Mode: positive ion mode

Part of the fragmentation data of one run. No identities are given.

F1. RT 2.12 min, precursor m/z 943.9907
m/z, RA
163.062, 44
306.908, 32
319.142, 28
372.043, 65
373.020, 67
459.936, 37
504.809, 42
506.274, 55
632.662, 42
656.623, 35
658.952, 35
683.384, 60
719.963, 42
740.870, 39
744.907, 32
759.590, 39
789.985, 32
820.815, 55
848.435, 46
940.968, 44
943.991, 999

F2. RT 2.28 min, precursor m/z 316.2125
m/z, RA
79.061, 21
81.071, 54
84.085, 46
102.092, 525
103.097, 102
123.115, 106
124.123, 44
135.043, 41
149.058, 203
150.063, 39
159.112, 46
198.151, 33
207.932, 66
224.013, 64
239.202, 41
253.964, 37
255.158, 31
265.026, 64
294.150, 58
299.015, 37
316.214, 999

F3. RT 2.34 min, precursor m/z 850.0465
m/z, RA
94.999, 74
185.954, 82
210.922, 54
216.022, 74
225.932, 82
227.918, 82
242.938, 48
243.932, 79
244.923, 57
245.940, 175
246.919, 130
247.932, 48
248.915, 51
253.993, 54
271.071, 82
272.983, 59
299.925, 91
322.247, 62
329.980, 62
339.948, 110
416.851, 85
431.953, 88
477.921, 74
543.952, 88
543.999, 57
563.956, 76
655.979, 91
656.949, 62
666.645, 82
672.496, 59
675.980, 76
683.854, 54
798.019, 68
807.996, 999
808.915, 79
809.012, 164

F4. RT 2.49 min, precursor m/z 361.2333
m/z, RA
81.071, 87
82.027, 108
86.094, 98
96.078, 94
100.102, 54
102.094, 111
104.068, 77
124.077, 54
132.071, 77
138.135, 98
148.098, 54
154.116, 61
158.080, 232
161.103, 111
175.136, 81
183.111, 67
184.128, 81
192.136, 57
202.140, 131
205.159, 61
212.170, 111
228.160, 246
229.154, 61
230.177, 118
233.084, 81
240.155, 242
243.046, 64
257.074, 98
269.184, 104
274.003, 57
279.089, 67
297.114, 64
319.154, 91
320.883, 64
321.103, 71
361.233, 999

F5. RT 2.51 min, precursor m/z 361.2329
m/z, RA
86.059, 16
86.097, 31
130.081, 18
144.062, 20
148.090, 19
158.081, 37
160.096, 27
163.075, 33
166.123, 18
166.162, 18
184.128, 17
192.138, 17
200.133, 61
201.122, 26
202.147, 21
204.161, 37
215.149, 23
216.162, 25
228.134, 44
228.160, 88
229.119, 28
232.163, 20
238.000, 19
240.164, 145
241.165, 35
247.128, 48
251.000, 21
257.048, 17
281.101, 23
283.091, 23
308.049, 16
319.117, 34
341.255, 22
343.214, 18
356.912, 18
361.232, 999

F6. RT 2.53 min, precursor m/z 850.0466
m/z, RA
155.000, 51
180.978, 74
183.946, 72
185.949, 118
227.004, 85
228.906, 82
231.977, 54
245.852, 62
245.932, 141
246.924, 92
247.891, 51
259.949, 74
265.997, 62
266.924, 118
298.935, 77
308.994, 74
318.140, 67
319.911, 72
319.938, 51
387.035, 62
429.952, 59
436.171, 51
452.937, 54
455.741, 51
471.958, 100
533.291, 56
535.234, 59
541.930, 51
543.962, 64
551.994, 64
617.401, 59
675.980, 134
724.721, 74
807.997, 999
809.013, 280
850.044, 92

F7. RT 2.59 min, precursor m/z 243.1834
m/z, RA
84.076, 117
85.066, 97
95.088, 70
102.092, 999
122.082, 120
122.968, 47
123.078, 93
123.115, 443
184.169, 62
196.017, 82
197.155, 74
213.127, 86
221.010, 89
243.180, 785

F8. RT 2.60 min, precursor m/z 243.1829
m/z, RA
81.069, 20
82.071, 8
83.084, 10
84.081, 8
85.065, 11
102.091, 181
103.099, 8
118.067, 10
123.114, 65
124.116, 18
128.106, 32
130.104, 8
143.128, 7
159.110, 7
159.976, 8
169.080, 10
178.062, 11
184.176, 11
186.008, 17
191.109, 7
211.242, 8
215.042, 8
218.063, 11
219.120, 7
223.207, 8
224.119, 8
226.199, 9
232.068, 7
234.087, 13
241.091, 7
243.183, 999

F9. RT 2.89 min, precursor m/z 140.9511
m/z, RA
92.946, 65
95.082, 58
97.991, 91
98.974, 71
107.046, 71
118.033, 107
126.966, 61
128.951, 71
134.998, 55
137.049, 110
140.952, 999

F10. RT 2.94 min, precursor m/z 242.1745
m/z, RA
98.973, 17
119.088, 27
123.066, 31
138.127, 216
156.137, 67
206.158, 26
223.055, 40
242.176, 999

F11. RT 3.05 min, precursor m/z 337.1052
m/z, RA
82.947, 54
110.073, 44
123.041, 34
164.108, 30
168.034, 61
177.125, 34
179.018, 25
180.010, 38
199.064, 28
204.059, 44
238.101, 26
253.059, 46
270.070, 48
294.147, 61
298.012, 36
303.161, 30
305.879, 28
314.105, 39
316.173, 66
333.881, 41
335.116, 25
335.169, 141
337.105, 999

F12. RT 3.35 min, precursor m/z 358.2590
m/z, RA
102.091, 34
104.072, 200
105.026, 29
106.075, 40
124.110, 34
163.146, 47
166.217, 38
177.166, 43
193.135, 54
204.077, 63
223.130, 38
236.204, 29
237.187, 38
242.141, 31
250.992, 47
261.173, 45
262.899, 27
263.160, 123
273.149, 40
281.120, 40
298.943, 49
299.044, 34
312.186, 70
313.085, 45
314.843, 36
315.861, 34
316.940, 49
317.140, 34
319.016, 31
324.218, 40
337.212, 34
340.227, 43
345.949, 31
355.197, 36
356.005, 45
358.259, 999

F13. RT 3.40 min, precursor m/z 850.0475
m/z, RA
159.081, 158
160.965, 89
175.991, 94
182.972, 139
185.027, 114
208.931, 114
212.012, 99
220.953, 89
227.919, 109
245.936, 203
246.938, 89
247.929, 208
252.101, 124
254.974, 218
275.925, 94
283.051, 148
283.092, 89
290.154, 109
308.966, 109
322.926, 119
333.166, 89
348.164, 114
350.076, 94
359.939, 104
443.222, 94
471.956, 134
505.294, 94
544.970, 139
563.971, 139
649.128, 129
675.978, 252
785.949, 104
808.001, 999
808.305, 203
808.929, 109
809.002, 188

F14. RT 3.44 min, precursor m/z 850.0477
m/z, RA
159.120, 20
164.969, 33
185.952, 29
212.917, 84
227.922, 55
245.936, 77
246.918, 61
248.916, 66
292.261, 22
311.123, 37
312.126, 37
313.125, 31
319.935, 29
330.994, 21
339.936, 24
341.133, 23
474.947, 28
499.300, 21
543.964, 80
563.975, 22
579.247, 21
589.008, 21
627.222, 20
635.964, 25
655.971, 28
675.974, 29
693.968, 24
784.075, 25
808.000, 999
808.942, 29
809.005, 141
809.179, 28
810.017, 26
850.041, 141

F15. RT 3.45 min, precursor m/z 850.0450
m/z, RA
125.991, 34
153.980, 38
154.931, 34
155.992, 32
167.995, 42
185.946, 36
212.124, 35
212.923, 57
227.923, 45
245.937, 92
246.917, 167
248.915, 74
256.961, 73
259.064, 34
291.960, 40
299.922, 82
311.132, 66
312.131, 54
313.117, 43
315.931, 34
351.710, 34
357.952, 34
391.962, 34
439.993, 62
447.140, 43
451.977, 40
523.941, 69
543.963, 39
563.969, 74
662.060, 34
675.983, 178
677.996, 34
808.000, 999
809.010, 117
810.038, 36
850.055, 80

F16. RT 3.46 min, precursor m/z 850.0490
m/z, RA
119.084, 44
145.985, 44
162.955, 57
164.955, 44
167.952, 67
174.005, 57
223.938, 46
233.982, 56
236.953, 91
241.942, 61
243.944, 44
245.937, 219
246.918, 91
247.936, 102
256.966, 63
265.939, 52
277.919, 54
299.927, 78
311.127, 132
312.135, 104
314.123, 72
328.963, 44
359.948, 59
412.928, 63
451.988, 54
543.960, 100
563.952, 119
655.965, 69
674.591, 63
675.988, 189
808.001, 999
808.083, 70
809.004, 117
809.039, 117
833.094, 52
850.039, 70

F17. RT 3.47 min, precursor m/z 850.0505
m/z, RA
102.975, 31
142.938, 37
175.986, 82
182.969, 35
200.959, 32
212.913, 96
232.928, 69
236.955, 31
237.952, 35
245.933, 204
246.924, 35
247.899, 34
247.929, 35
248.915, 31
250.914, 31
257.951, 32
282.925, 32
311.121, 86
312.130, 65
313.118, 49
314.962, 32
367.937, 34
397.031, 52
411.939, 49
431.943, 122
451.968, 35
563.960, 92
604.130, 34
655.970, 54
675.981, 151
697.036, 54
805.246, 34
806.080, 32
807.996, 999
809.003, 148
810.010, 45

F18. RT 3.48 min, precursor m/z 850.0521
m/z, RA
166.015, 38
171.011, 40
176.001, 42
207.916, 32
230.927, 54
232.923, 47
236.959, 67
238.954, 38
243.910, 33
244.924, 67
245.937, 129
248.911, 33
254.977, 54
267.016, 44
288.008, 45
311.125, 36
312.127, 52
313.116, 40
319.932, 55
337.949, 36
342.931, 37
359.948, 58
430.959, 32
431.941, 42
480.996, 36
543.968, 76
563.961, 125
583.982, 35
655.989, 50
675.979, 136
695.465, 42
695.984, 82
808.000, 999
809.004, 260
810.015, 50
850.061, 100

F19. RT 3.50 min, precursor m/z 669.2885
m/z, RA
108.961, 74
113.936, 81
113.963, 177
131.974, 460
193.917, 189
209.934, 139
211.930, 793
229.941, 709
230.940, 148
231.938, 83
237.091, 72
239.036, 90
241.121, 76
257.118, 207
259.138, 227
278.151, 115
300.162, 162
309.900, 97
339.094, 94
341.128, 108
357.105, 247
375.116, 231
378.113, 218
380.122, 999
381.128, 141
383.125, 108
398.132, 687
398.175, 141
399.134, 303
400.128, 148
401.153, 132
403.138, 339
404.141, 126
421.147, 146
488.306, 85
524.296, 72

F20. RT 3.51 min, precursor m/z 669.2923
m/z, RA
86.957, 66
100.966, 75
108.968, 100
113.961, 451
114.968, 93
131.974, 208
154.933, 106
190.954, 75
191.927, 63
193.925, 111
197.917, 86
209.936, 95
211.932, 822
211.960, 70
229.942, 915
259.134, 102
262.996, 66
277.143, 109
278.880, 63
295.150, 75
300.158, 129
309.894, 79
362.106, 272
375.108, 306
380.119, 784
381.126, 129
382.107, 70
396.132, 84
398.127, 999
399.128, 140
400.131, 181
401.140, 70
403.133, 283
403.191, 82
543.311, 70
560.934, 77

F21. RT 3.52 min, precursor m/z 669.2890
m/z, RA
90.948, 93
112.966, 101
113.964, 594
131.976, 433
138.059, 71
154.929, 71
168.994, 76
191.907, 76
193.919, 201
211.929, 639
213.936, 84
227.950, 76
228.940, 71
229.942, 956
255.120, 98
257.132, 120
259.132, 171
277.150, 338
300.163, 163
301.166, 84
339.091, 169
342.128, 82
357.109, 201
359.110, 79
360.119, 95
362.110, 193
375.111, 131
380.117, 999
381.121, 185
382.112, 133
396.143, 128
398.129, 522
399.144, 158
402.125, 147
403.134, 444
405.141, 79

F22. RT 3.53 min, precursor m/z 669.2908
m/z, RA
101.071, 62
104.962, 82
113.963, 457
131.972, 407
157.019, 77
209.939, 125
211.932, 757
212.933, 90
229.942, 879
231.956, 80
232.977, 67
259.132, 262
263.224, 75
277.150, 157
300.163, 245
311.130, 90
339.095, 110
357.113, 77
362.109, 207
364.141, 112
364.174, 82
375.113, 255
378.136, 67
380.125, 704
381.122, 210
382.122, 110
396.136, 125
398.132, 999
399.099, 65
399.136, 215
400.112, 85
400.302, 70
403.137, 490
405.142, 100
444.118, 70
496.811, 72

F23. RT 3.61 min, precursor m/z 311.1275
m/z, RA
137.093, 75
142.941, 297
157.101, 88
163.090, 109
177.122, 92
276.211, 71
311.130, 999

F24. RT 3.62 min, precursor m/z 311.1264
m/z, RA
85.062, 45
93.070, 58
118.000, 65
130.095, 60
142.936, 320
160.950, 70
189.132, 70
191.108, 63
194.162, 78
208.106, 86
228.226, 48
233.116, 43
236.066, 28
259.160, 45
275.155, 63
277.197, 45
292.190, 106
295.221, 101
309.122, 78
309.205, 50
311.124, 999

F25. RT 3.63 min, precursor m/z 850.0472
m/z, RA
125.993, 21
175.986, 51
183.954, 26
197.104, 23
227.927, 45
241.950, 22
243.945, 22
245.935, 79
246.923, 91
247.929, 31
275.924, 26
297.935, 32
299.137, 64
299.931, 36
311.124, 62
311.272, 27
312.134, 39
318.930, 57
451.959, 26
468.034, 26
543.957, 29
583.257, 60
587.300, 72
588.302, 20
655.970, 32
675.982, 101
676.977, 26
693.990, 38
807.819, 20
808.000, 999
809.000, 183
810.009, 34
850.049, 108

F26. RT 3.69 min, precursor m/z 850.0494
m/z, RA
118.085, 50
162.971, 38
164.956, 76
176.967, 59
185.930, 65
207.918, 44
212.929, 38
227.927, 88
231.963, 44
233.905, 42
234.956, 62
245.934, 269
246.919, 144
248.933, 49
254.948, 39
268.928, 38
272.244, 39
299.929, 74
302.211, 39
311.123, 79
313.125, 55
317.937, 39
320.923, 53
342.938, 68
348.984, 55
401.964, 44
431.941, 53
471.878, 50
563.966, 73
675.979, 155
696.999, 56
807.997, 999
809.002, 240
809.957, 39
809.998, 87
850.042, 115

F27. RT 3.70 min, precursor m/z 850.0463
m/z, RA
85.101, 48
134.020, 45
161.034, 48
175.986, 60
212.922, 92
228.915, 57
232.924, 72
236.954, 69
241.960, 45
243.947, 122
245.936, 201
246.918, 52
248.916, 118
250.906, 49
263.901, 45
265.999, 48
266.925, 49
273.261, 94
290.268, 446
291.270, 175
313.124, 91
314.130, 49
332.228, 69
392.924, 43
431.944, 82
452.943, 49
543.963, 81
563.961, 127
564.971, 64
675.923, 66
675.981, 142
695.971, 48
766.575, 54
808.003, 999
809.009, 155
809.994, 48

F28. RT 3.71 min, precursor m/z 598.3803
m/z, RA
135.010, 45
142.940, 53
147.012, 123
149.058, 50
149.131, 55
164.037, 70
181.969, 58
186.223, 65
196.058, 43
198.221, 270
224.239, 145
236.237, 58
261.174, 83
281.928, 53
289.141, 83
291.126, 55
302.218, 83
307.148, 58
311.125, 60
311.157, 53
312.104, 58
313.123, 68
327.113, 50
332.224, 68
333.230, 60
350.231, 255
352.228, 48
352.252, 58
430.198, 999
431.206, 238
471.216, 53
518.421, 370
519.432, 153
520.453, 93
521.437, 50
598.375, 496

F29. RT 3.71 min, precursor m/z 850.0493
m/z, RA
186.220, 48
198.221, 141
227.923, 23
232.920, 25
245.938, 57
246.925, 21
272.258, 97
290.268, 999
291.275, 516
292.275, 41
312.257, 54
317.932, 24
675.964, 34
766.567, 24
808.001, 280
809.010, 41

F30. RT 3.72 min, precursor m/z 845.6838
m/z, RA
186.221, 20
198.221, 103
245.934, 22
272.261, 80
290.269, 999
291.272, 184
292.275, 35
311.126, 109
312.131, 21
312.249, 52
808.004, 120

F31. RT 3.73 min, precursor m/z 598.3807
m/z, RA
133.027, 52
135.010, 166
142.076, 54
142.940, 84
147.015, 52
149.028, 45
155.059, 69
164.039, 54
182.049, 39
186.218, 216
198.219, 216
199.982, 50
216.748, 45
224.222, 43
239.228, 45
284.187, 39
290.272, 385
291.276, 39
302.183, 69
302.212, 45
311.129, 84
313.123, 61
332.226, 173
333.216, 58
350.234, 441
351.242, 97
352.143, 54
376.156, 50
430.192, 999
430.267, 52
431.206, 192
432.203, 128
457.306, 54
518.425, 422
521.416, 41
598.375, 422

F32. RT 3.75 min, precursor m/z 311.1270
m/z, RA
105.034, 53
121.099, 39
142.935, 218
153.057, 83
221.031, 34
231.091, 36
231.136, 39
237.114, 73
237.146, 47
238.231, 49
259.201, 26
270.010, 58
293.201, 47
295.227, 34
311.128, 999

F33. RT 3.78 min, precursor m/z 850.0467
m/z, RA
99.077, 24
173.994, 24
175.996, 26
182.973, 24
205.919, 26
209.943, 27
212.917, 101
215.178, 27
227.926, 44
230.930, 26
245.936, 105
246.926, 53
249.901, 25
250.911, 61
254.975, 26
259.941, 28
289.147, 35
295.937, 42
297.963, 28
299.925, 40
311.129, 55
313.127, 25
319.931, 76
339.956, 42
359.946, 33
360.907, 25
388.986, 25
543.957, 31
563.966, 77
655.935, 26
655.978, 76
675.978, 89
693.986, 44
808.003, 999
809.006, 160
850.051, 57

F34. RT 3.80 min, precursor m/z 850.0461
m/z, RA
164.958, 47
185.951, 89
192.006, 40
208.966, 49
212.912, 85
225.988, 36
228.973, 49
230.924, 36
237.942, 41
243.936, 99
245.936, 108
246.824, 49
246.923, 65
247.945, 44
248.912, 45
265.911, 43
274.259, 39
295.930, 69
299.912, 60
316.228, 68
319.930, 59
414.213, 40
432.198, 59
471.962, 49
520.495, 37
523.943, 47
563.958, 71
592.016, 43
675.903, 52
675.980, 108
716.707, 39
807.919, 39
808.003, 999
808.726, 39
808.998, 137
809.058, 48

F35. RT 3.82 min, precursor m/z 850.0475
m/z, RA
146.965, 44
155.987, 42
167.940, 68
175.991, 44
182.970, 68
185.945, 70
206.958, 45
212.912, 60
220.967, 42
227.931, 86
243.942, 73
245.940, 196
246.920, 152
248.915, 50
258.966, 45
266.930, 49
267.994, 57
299.934, 62
314.137, 45
319.932, 123
370.911, 49
432.955, 42
441.963, 44
451.956, 45
543.960, 141
563.958, 53
584.984, 66
655.967, 63
656.974, 94
675.975, 146
676.978, 50
693.988, 165
757.272, 58
808.000, 999
809.001, 308
850.043, 50

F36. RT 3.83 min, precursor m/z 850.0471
m/z, RA
175.988, 57
182.964, 31
183.953, 55
185.954, 31
196.885, 29
208.921, 29
210.920, 32
212.903, 36
234.943, 31
236.957, 39
243.941, 71
245.935, 203
246.914, 54
247.930, 47
248.913, 60
256.968, 38
267.012, 45
282.943, 35
291.945, 35
299.929, 32
309.973, 32
311.129, 50
319.932, 90
346.988, 33
411.942, 31
429.930, 38
431.941, 46
451.950, 40
583.968, 33
655.965, 38
675.986, 206
677.007, 45
693.977, 47
807.996, 999
809.005, 154
850.047, 65

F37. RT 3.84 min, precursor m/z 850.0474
m/z, RA
89.033, 34
154.995, 59
169.083, 39
182.970, 34
185.953, 70
212.917, 34
233.977, 29
243.944, 100
244.884, 51
245.941, 121
247.005, 31
248.923, 34
264.928, 35
266.928, 37
299.922, 60
311.125, 87
319.938, 32
359.949, 60
360.938, 36
388.964, 30
398.978, 30
441.984, 39
442.992, 31
451.964, 41
469.960, 35
476.229, 41
543.956, 41
563.970, 59
603.198, 30
635.980, 37
675.977, 70
694.047, 37
807.857, 45
808.001, 999
808.999, 101
809.996, 70

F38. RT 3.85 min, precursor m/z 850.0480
m/z, RA
144.923, 49
166.948, 67
180.973, 45
185.952, 54
209.949, 56
212.907, 121
227.931, 72
245.939, 279
246.921, 115
247.935, 56
250.917, 47
254.972, 95
288.940, 59
297.931, 79
300.915, 67
337.946, 59
339.936, 54
345.991, 45
349.400, 59
357.953, 94
364.932, 45
367.942, 56
471.967, 58
543.965, 47
544.977, 56
563.963, 56
563.989, 85
564.979, 61
583.968, 58
635.976, 63
655.977, 74
675.977, 248
693.986, 52
808.000, 999
809.019, 211
850.043, 110

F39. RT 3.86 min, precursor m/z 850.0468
m/z, RA
149.945, 27
165.945, 25
175.988, 56
184.964, 48
190.096, 35
212.918, 28
221.950, 26
243.945, 55
245.937, 168
246.922, 72
248.922, 32
253.983, 28
262.910, 25
277.953, 30
299.912, 25
312.136, 74
319.935, 80
411.942, 32
431.942, 27
432.928, 26
449.964, 33
452.945, 34
458.285, 30
495.940, 27
543.961, 38
563.963, 83
655.981, 45
675.983, 114
676.994, 87
677.976, 30
693.997, 54
695.955, 29
807.999, 999
808.975, 83
809.011, 100
850.046, 66

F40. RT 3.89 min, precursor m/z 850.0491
m/z, RA
153.988, 38
155.979, 50
175.986, 89
180.977, 45
211.916, 40
221.948, 46
223.998, 48
229.937, 40
232.923, 36
242.928, 43
243.939, 58
245.937, 223
246.919, 159
247.938, 104
248.919, 84
256.969, 45
264.086, 41
299.879, 40
299.926, 89
311.131, 56
325.983, 53
339.948, 38
451.978, 38
471.938, 45
504.257, 45
524.960, 46
543.977, 61
563.965, 50
583.977, 61
655.998, 40
675.979, 177
693.996, 40
807.999, 999
809.000, 175
813.722, 40
850.061, 83
